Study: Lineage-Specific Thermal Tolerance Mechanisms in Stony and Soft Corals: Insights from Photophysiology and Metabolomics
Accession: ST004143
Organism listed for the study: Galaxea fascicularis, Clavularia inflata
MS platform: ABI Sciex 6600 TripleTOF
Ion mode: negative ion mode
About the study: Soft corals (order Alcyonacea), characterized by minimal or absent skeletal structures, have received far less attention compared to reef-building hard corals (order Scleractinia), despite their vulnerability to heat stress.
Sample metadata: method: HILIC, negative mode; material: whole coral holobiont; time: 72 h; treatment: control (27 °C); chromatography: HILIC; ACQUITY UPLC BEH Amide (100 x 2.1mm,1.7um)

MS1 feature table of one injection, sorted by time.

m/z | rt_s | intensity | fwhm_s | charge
612.651 | 329 | 4.8e3 | 8 | -
392.803 | 329 | 4.1e3 | 9 | -
514.685 | 329 | 2.9e3 | 7 | -
538.732 | 329 | 2.6e3 | 9 | -
116.959 | 330 | 9.1e3 | 14 | -
256.939 | 330 | 6.1e3 | 14 | -
376.772 | 330 | 5.3e3 | 10 | -
245.043 | 330 | 4.4e3 | 3 | -
476.731 | 330 | 3.3e3 | 9 | -
151.051 | 330 | 2.9e3 | 6 | -
198.905 | 331 | 6.8e3 | 12 | -
154.915 | 331 | 5.1e3 | 12 | -
551.264 | 331 | 3.8e3 | 3 | 1
899.557 | 331 | 3.5e3 | 4 | 1
301.140 | 331 | 2.7e3 | 4 | -
585.306 | 331 | 2.6e3 | 5 | -
783.136 | 332 | 4.0e3 | 5 | 1
220.887 | 332 | 3.6e3 | 15 | -
573.289 | 332 | 3.4e3 | 7 | -
320.835 | 332 | 2.7e3 | 6 | -
685.160 | 333 | 1.8e4 | 4 | 1
625.139 | 333 | 5.8e3 | 4 | 1
745.181 | 333 | 5.1e3 | 4 | 1
447.258 | 333 | 4.0e3 | 3 | 2
237.061 | 333 | 3.6e3 | 5 | -
293.114 | 333 | 2.5e3 | 6 | -
895.524 | 334 | 1.5e4 | 3 | 1
763.262 | 334 | 5.2e3 | 3 | 1
657.328 | 334 | 3.3e3 | 5 | -
656.336 | 334 | 2.8e3 | 5 | -
175.072 | 334 | 2.4e3 | 6 | -
650.179 | 334 | 1.3e4 | 4 | 1
570.288 | 334 | 7.5e3 | 5 | -
637.258 | 334 | 7.0e3 | 4 | 1
486.256 | 334 | 4.5e3 | 6 | 1
530.259 | 334 | 4.4e3 | 6 | -
723.220 | 334 | 2.9e3 | 3 | -
473.236 | 334 | 2.4e3 | 3 | 1
485.309 | 335 | 1.6e4 | 4 | 1
711.441 | 335 | 1.3e4 | 4 | 1
